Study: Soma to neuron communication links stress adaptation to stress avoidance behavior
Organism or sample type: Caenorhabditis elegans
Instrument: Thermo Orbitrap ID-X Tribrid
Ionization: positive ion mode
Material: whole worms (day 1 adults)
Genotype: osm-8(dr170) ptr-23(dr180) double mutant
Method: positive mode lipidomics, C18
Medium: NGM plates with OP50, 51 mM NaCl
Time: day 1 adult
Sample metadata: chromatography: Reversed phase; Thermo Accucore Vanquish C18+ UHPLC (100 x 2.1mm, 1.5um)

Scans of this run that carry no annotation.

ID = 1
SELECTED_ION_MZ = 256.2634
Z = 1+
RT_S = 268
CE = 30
# mz	norm. int. (%)
51.9316	8
59.0664	8
92.8808	9
111.0810	8
123.0811	8
235.7850	7
256.2628	100

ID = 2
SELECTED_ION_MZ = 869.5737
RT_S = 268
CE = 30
# mz	norm. int. (%)
124.9999	2
184.0731	100
185.0769	7
869.5770	3

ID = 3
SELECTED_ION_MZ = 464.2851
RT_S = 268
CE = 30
# mz	norm. int. (%)
50.1490	53
68.2447	57
74.0963	67
87.4724	60
88.1120	100
97.4815	59

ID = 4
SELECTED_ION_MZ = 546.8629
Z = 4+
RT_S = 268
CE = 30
# mz	norm. int. (%)
183.6001	17
202.1073	53
234.1761	21
284.1860	22
285.1854	25
334.7267	47
335.2297	26
365.6536	17
375.7651	21
412.2757	18
476.3185	23
485.2844	26
507.0029	19
546.8629	100
585.3749	37
668.0983	43
668.4241	42
718.4598	19

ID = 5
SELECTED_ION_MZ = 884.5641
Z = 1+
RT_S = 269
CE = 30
# mz	norm. int. (%)
104.1067	2
119.0859	1
124.9995	2
184.0731	100
185.0776	1
701.4776	1
838.5204	10
884.5652	5

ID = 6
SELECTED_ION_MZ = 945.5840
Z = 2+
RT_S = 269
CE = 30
# mz	norm. int. (%)
154.3116	12
159.0644	14
166.1596	27
182.4826	10
184.0728	21
202.1071	25
216.1234	88
217.1240	11
285.1808	22
298.2024	35
345.2277	9
367.2576	10
413.7598	11
449.4479	12
499.3041	16
555.3430	22
555.8551	12
696.9457	11
697.4380	13
738.4739	14
738.9738	15
839.0232	10
945.5853	100
1309.7899	14
1310.7965	21
1322.1281	10
1592.9730	13
1593.9755	19

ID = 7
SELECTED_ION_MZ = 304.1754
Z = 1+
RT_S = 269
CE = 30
# mz	norm. int. (%)
55.6676	72
58.7035	82
71.1527	84
77.0644	77
106.9753	74
111.0799	83
143.3916	100

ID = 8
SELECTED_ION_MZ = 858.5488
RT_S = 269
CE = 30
# mz	norm. int. (%)
104.1068	2
124.9992	3
146.9816	1
184.0732	100
185.0766	4
587.3731	4
675.4584	3
711.3599	2

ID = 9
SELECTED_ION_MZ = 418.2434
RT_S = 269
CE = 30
# mz	norm. int. (%)
56.9917	48
88.1118	100
97.0646	72
176.0139	44
262.7299	54
343.0894	46
381.9263	46

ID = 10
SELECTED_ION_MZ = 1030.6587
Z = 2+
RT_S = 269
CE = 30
# mz	norm. int. (%)
166.1594	16
184.0735	11
184.1697	24
202.1078	11
216.1229	17
285.1812	14
676.6208	8
695.2566	9
1030.6523	100
1763.1731	10
1787.8179	9

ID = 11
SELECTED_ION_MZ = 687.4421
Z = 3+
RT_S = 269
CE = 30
# mz	norm. int. (%)
184.0735	88
284.6853	22
687.4437	100

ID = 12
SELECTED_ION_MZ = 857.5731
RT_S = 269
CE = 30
# mz	norm. int. (%)
104.1060	1
124.9998	2
146.9817	1
184.0732	100
185.0767	8
587.3710	2
675.4601	2

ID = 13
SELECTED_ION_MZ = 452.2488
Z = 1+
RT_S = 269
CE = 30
# mz	norm. int. (%)
89.0596	64
133.0858	100
138.1850	45
164.0181	36
239.1478	90
342.2460	52

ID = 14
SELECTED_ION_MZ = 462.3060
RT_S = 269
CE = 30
# mz	norm. int. (%)
59.0603	97
74.7962	57
88.1119	100
91.2356	69
119.7966	55
139.4703	56
247.5611	55

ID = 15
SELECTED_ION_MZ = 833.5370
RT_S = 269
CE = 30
# mz	norm. int. (%)
104.1071	1
124.9999	1
168.1537	1
184.0731	100
185.0769	8
192.8294	1
228.2292	1
299.3610	1
436.7447	2
673.4301	2

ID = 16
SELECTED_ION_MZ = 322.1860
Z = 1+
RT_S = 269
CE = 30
# mz	norm. int. (%)
72.6485	100
88.5961	93
228.3011	96
288.8694	100

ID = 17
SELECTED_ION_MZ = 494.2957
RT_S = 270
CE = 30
# mz	norm. int. (%)
76.6168	100
92.5228	97
148.3529	75
205.8802	69
377.6553	87

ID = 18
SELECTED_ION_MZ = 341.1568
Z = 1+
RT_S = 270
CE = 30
# mz	norm. int. (%)
62.9580	100
186.8450	94
189.8091	87
248.7389	78

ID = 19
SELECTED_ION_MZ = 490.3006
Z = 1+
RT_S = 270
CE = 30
# mz	norm. int. (%)
52.9101	40
59.0601	49
73.0963	45
88.1120	69
109.1011	46
236.7793	40
290.7797	42
291.7791	42
303.8021	42
325.7382	46
389.2908	42
447.2846	100

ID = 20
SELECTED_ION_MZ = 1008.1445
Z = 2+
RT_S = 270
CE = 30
# mz	norm. int. (%)
166.1590	19
202.1072	23
216.1227	56
217.1259	6
284.1853	10
285.1817	20
298.2011	14
367.2590	11
385.2705	16
467.3509	9
485.2887	10
499.3022	15
568.3586	7
658.9462	6
668.4485	8
716.4619	6
759.4987	10
759.9952	8
768.4637	7
800.5363	8
801.0369	7
817.0046	7
857.5574	6
901.0760	9
901.5799	9
902.0881	6
1008.1466	100
1009.6541	16
1051.6361	6
1151.7375	8
1434.8964	8
1548.9216	6
1718.1176	10
1719.0833	8
1832.1508	9
1833.1024	10

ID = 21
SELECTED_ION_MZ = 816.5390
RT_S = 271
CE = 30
# mz	norm. int. (%)
86.0965	3
104.1067	1
124.9997	2
184.0731	100
185.0764	3
327.2894	1
816.5328	2

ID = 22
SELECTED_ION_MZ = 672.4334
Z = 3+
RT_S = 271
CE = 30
# mz	norm. int. (%)
166.1588	10
184.0740	14
202.1071	32
216.1230	53
284.1858	16
284.6847	8
285.1810	18
298.2034	7
325.7223	14
334.7286	18
367.2613	8
375.7664	11
432.7842	9
476.3181	18
476.8160	9
485.2875	18
531.4040	11
533.3320	12
533.8363	16
534.0295	12
567.3679	13
572.0375	10
585.3738	10
601.0637	8
601.3961	17
672.4343	100
768.4644	10
859.5508	11
860.0486	14
860.5576	8
868.5589	14
869.5653	8
916.5629	17
917.0646	22
917.5679	9
982.5910	11

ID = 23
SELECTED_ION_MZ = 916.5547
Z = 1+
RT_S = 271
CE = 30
# mz	norm. int. (%)
112.0894	3
184.0731	100
212.7430	2
257.2317	3

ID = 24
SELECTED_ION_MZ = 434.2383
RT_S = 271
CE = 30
# mz	norm. int. (%)
62.9466	90
88.1118	100
135.9570	77
184.0728	74

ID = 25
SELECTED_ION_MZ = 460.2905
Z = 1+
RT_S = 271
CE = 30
# mz	norm. int. (%)
51.4798	48
55.4892	43
59.0603	63
97.9605	40
113.7463	52
119.0853	100
128.4142	44

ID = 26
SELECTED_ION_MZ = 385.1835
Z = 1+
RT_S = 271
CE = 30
# mz	norm. int. (%)
88.1118	100
109.0655	53
122.9587	49
123.0410	67

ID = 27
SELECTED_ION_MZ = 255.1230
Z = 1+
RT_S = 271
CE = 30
# mz	norm. int. (%)
109.1008	77
111.0441	100
125.0943	61
149.1327	71
191.1783	72
209.1505	69

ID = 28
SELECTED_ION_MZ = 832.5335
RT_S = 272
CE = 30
# mz	norm. int. (%)
104.1068	1
124.9996	2
184.0730	100
185.0766	2
186.0790	1
603.3971	2
649.4491	2
832.5369	1

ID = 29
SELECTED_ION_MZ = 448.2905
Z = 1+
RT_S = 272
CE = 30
# mz	norm. int. (%)
88.1120	100
97.0644	36
102.1277	32
104.9529	30
352.2902	38

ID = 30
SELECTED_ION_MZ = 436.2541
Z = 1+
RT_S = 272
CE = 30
# mz	norm. int. (%)
65.2111	29
68.2469	27
69.6839	29
149.0235	100
161.9915	29
236.5087	31
334.2971	32
